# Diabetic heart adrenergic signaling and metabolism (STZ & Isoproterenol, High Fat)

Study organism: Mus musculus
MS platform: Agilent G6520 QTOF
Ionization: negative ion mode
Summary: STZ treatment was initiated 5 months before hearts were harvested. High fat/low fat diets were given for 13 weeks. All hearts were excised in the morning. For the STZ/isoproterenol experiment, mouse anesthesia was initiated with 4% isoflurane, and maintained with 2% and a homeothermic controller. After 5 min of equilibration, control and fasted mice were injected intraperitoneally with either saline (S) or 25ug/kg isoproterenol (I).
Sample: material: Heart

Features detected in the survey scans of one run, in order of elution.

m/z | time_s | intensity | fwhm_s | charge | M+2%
173.958 | 178 | 6.0e2 | 30 | - | -
479.186 | 179 | 1.1e3 | 10 | - | -
260.921 | 179 | 5.9e2 | 28 | - | -
473.283 | 180 | 1.2e3 | 9 | - | -
257.925 | 180 | 9.4e2 | 53 | - | -
233.045 | 180 | 7.3e2 | 17 | - | -
257.927 | 181 | 8.2e2 | 11 | - | -
380.973 | 182 | 8.5e2 | 18 | - | -
335.226 | 182 | 8.2e2 | 7 | - | -
365.235 | 182 | 8.1e2 | 8 | - | -
275.106 | 182 | 7.2e2 | 9 | - | -
177.042 | 182 | 7.1e2 | 40 | - | -
196.906 | 182 | 6.1e2 | 27 | - | -
406.160 | 183 | 1.1e3 | 38 | - | -
380.979 | 183 | 9.7e2 | 15 | - | -
571.351 | 183 | 7.6e2 | 13 | - | -
368.978 | 183 | 7.3e2 | 7 | - | -
242.180 | 183 | 7.2e2 | 9 | - | -
281.250 | 184 | 8.1e2 | 48 | - | -
174.059 | 184 | 6.7e2 | 46 | - | -
601.361 | 185 | 1.0e3 | 11 | 1 | -
557.337 | 186 | 1.2e3 | 11 | 1 | -
308.196 | 186 | 1.0e3 | 9 | - | -
543.319 | 187 | 6.1e2 | 9 | - | -
435.208 | 187 | 5.7e2 | 10 | - | -
724.496 | 188 | 7.2e2 | 21 | - | -
499.293 | 189 | 1.2e3 | 9 | 1 | -
442.135 | 189 | 9.9e2 | 19 | - | -
195.908 | 189 | 9.3e2 | 6 | - | -
645.390 | 189 | 6.3e2 | 10 | - | -
336.899 | 189 | 6.1e2 | 18 | - | -
111.001 | 190 | 9.8e2 | 19 | - | -
330.981 | 190 | 8.1e2 | 8 | - | -
314.906 | 190 | 6.4e2 | 34 | - | -
289.064 | 191 | 1.1e3 | 8 | - | -
661.383 | 191 | 9.7e2 | 12 | - | -
705.412 | 191 | 6.3e2 | 12 | - | -
286.911 | 191 | 6.0e2 | 44 | - | -
465.128 | 192 | 1.0e3 | 9 | - | -
272.885 | 192 | 7.2e2 | 24 | - | -
312.911 | 193 | 9.2e2 | 9 | - | -
426.968 | 193 | 7.4e2 | 6 | - | -
332.918 | 193 | 5.7e2 | 13 | - | -
136.934 | 195 | 1.2e3 | 78 | - | -
367.243 | 195 | 8.4e2 | 51 | - | -
325.031 | 196 | 9.6e2 | 21 | - | -
280.986 | 197 | 9.3e2 | 31 | - | -
239.067 | 197 | 7.4e2 | 6 | - | -
291.092 | 197 | 6.0e2 | 14 | - | -
1161.980 | 197 | 5.8e2 | 19 | - | -
480.262 | 199 | 7.6e2 | 11 | - | -
745.925 | 199 | 5.7e2 | 42 | - | -
174.956 | 200 | 6.3e2 | 10 | - | -
289.057 | 201 | 1.2e3 | 13 | - | -
724.500 | 201 | 7.0e2 | 42 | - | -
259.924 | 201 | 6.8e2 | 15 | - | -
162.839 | 202 | 8.7e2 | 21 | - | -
227.202 | 202 | 7.9e2 | 52 | - | -
330.921 | 203 | 1.1e3 | 20 | - | -
325.026 | 204 | 9.0e2 | 10 | - | -
210.931 | 204 | 6.5e2 | 10 | - | -
312.909 | 205 | 1.1e3 | 56 | - | -
173.958 | 205 | 6.4e2 | 112 | - | -
177.043 | 206 | 9.4e2 | 38 | - | -
286.914 | 206 | 8.2e2 | 9 | - | -
637.216 | 206 | 6.8e2 | 15 | - | -
289.061 | 207 | 1.3e3 | 11 | - | -
183.011 | 207 | 7.2e2 | 15 | - | -
316.883 | 207 | 6.8e2 | 41 | - | -
336.898 | 207 | 6.7e2 | 34 | - | -
202.055 | 207 | 6.0e2 | 10 | - | -
325.031 | 208 | 7.5e2 | 11 | - | -
329.287 | 208 | 6.6e2 | 28 | - | -
465.298 | 208 | 6.1e2 | 9 | - | -
230.988 | 209 | 8.8e2 | 42 | - | -
845.608 | 209 | 7.5e2 | 29 | - | -
193.057 | 210 | 8.0e2 | 20 | - | -
176.984 | 210 | 7.4e2 | 42 | - | -
241.218 | 210 | 6.4e2 | 35 | - | -
134.972 | 210 | 6.2e2 | 13 | - | -
422.234 | 211 | 1.0e3 | 44 | - | -
466.296 | 211 | 6.1e2 | 8 | - | -
233.043 | 212 | 6.6e2 | 12 | - | -
274.052 | 212 | 6.4e2 | 16 | - | -
259.921 | 213 | 7.6e2 | 15 | - | -
549.325 | 213 | 6.2e2 | 11 | - | -
248.046 | 214 | 5.8e2 | 17 | - | -
265.028 | 215 | 5.8e2 | 15 | - | -
260.922 | 215 | 5.8e2 | 20 | - | -
98.953 | 215 | 5.7e2 | 33 | - | -
407.157 | 216 | 7.5e2 | 19 | - | -
316.884 | 216 | 7.4e2 | 21 | - | -
162.841 | 216 | 7.4e2 | 9 | - | -
193.055 | 218 | 6.5e2 | 5 | - | -
146.028 | 219 | 1.2e3 | 60 | - | -
844.954 | 219 | 5.8e2 | 23 | - | -
257.926 | 220 | 9.1e2 | 24 | - | -
275.107 | 221 | 1.0e3 | 118 | - | -
180.991 | 221 | 7.5e2 | 18 | - | -
674.484 | 224 | 8.5e2 | 69 | - | -
